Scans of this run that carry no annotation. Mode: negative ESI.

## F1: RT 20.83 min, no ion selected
(708.100,98)
(733.900,97)
(740.100,98)
(746.500,97)
(783.600,97)
(810.900,97)
(815.900,100)
(829.600,97)
(878.200,97)
(891.100,97)

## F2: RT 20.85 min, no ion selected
(708.700,100)
(721.600,100)
(748.700,100)
(794.900,100)
(805.000,100)
(818.000,99)
(820.900,100)
(824.400,99)
(866.900,100)
(915.800,100)

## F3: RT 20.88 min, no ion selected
(706.900,100)
(729.900,99)
(767.000,100)
(795.500,99)
(812.100,100)
(818.600,99)
(825.000,99)
(835.200,99)
(852.000,99)
(871.300,100)

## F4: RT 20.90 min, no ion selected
(722.500,99)
(735.500,99)
(748.400,100)
(752.100,100)
(761.400,99)
(767.700,100)
(774.000,99)
(807.600,99)
(820.500,99)
(837.200,99)

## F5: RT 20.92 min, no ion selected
(714.200,87)
(717.000,87)
(729.800,87)
(733.500,87)
(759.300,87)
(782.400,87)
(786.600,100)
(838.900,87)
(872.100,87)
(875.600,89)

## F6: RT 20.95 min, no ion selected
(712.000,86)
(714.500,85)
(761.700,86)
(800.100,86)
(829.800,86)
(833.700,86)
(866.700,86)
(894.000,100)
(909.200,86)
(912.900,86)

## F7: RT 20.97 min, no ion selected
(712.800,88)
(740.000,100)
(773.100,88)
(786.000,88)
(798.900,88)
(828.500,88)
(847.700,88)
(854.200,88)
(867.900,91)
(900.200,88)

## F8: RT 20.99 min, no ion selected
(705.000,98)
(754.800,100)
(786.800,98)
(794.400,98)
(800.900,98)
(845.800,99)
(856.300,99)
(879.200,98)
(898.600,99)
(915.300,99)

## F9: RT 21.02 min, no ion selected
(720.100,85)
(729.100,85)
(750.200,100)
(758.500,85)
(880.300,86)
(884.200,85)
(897.100,85)
(897.800,87)
(912.500,85)
(916.300,85)

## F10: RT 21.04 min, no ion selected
(720.600,60)
(737.200,60)
(767.600,60)
(788.700,93)
(800.900,60)
(814.700,100)
(822.700,60)
(833.000,60)
(858.700,60)
(882.600,60)

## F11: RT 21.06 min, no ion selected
(712.200,65)
(718.800,65)
(732.700,65)
(745.700,65)
(775.000,65)
(808.300,65)
(811.900,65)
(883.100,100)
(906.500,65)
(912.900,65)

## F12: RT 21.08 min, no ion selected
(757.500,99)
(770.300,99)
(783.100,100)
(789.400,100)
(795.900,99)
(850.900,99)
(866.100,99)
(881.500,100)
(889.000,99)
(898.100,99)

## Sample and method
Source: Homo sapiens
Sample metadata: material: mammary epithelial stem-like cells; method: NL87 scan; strain: hMEC FL2
Title: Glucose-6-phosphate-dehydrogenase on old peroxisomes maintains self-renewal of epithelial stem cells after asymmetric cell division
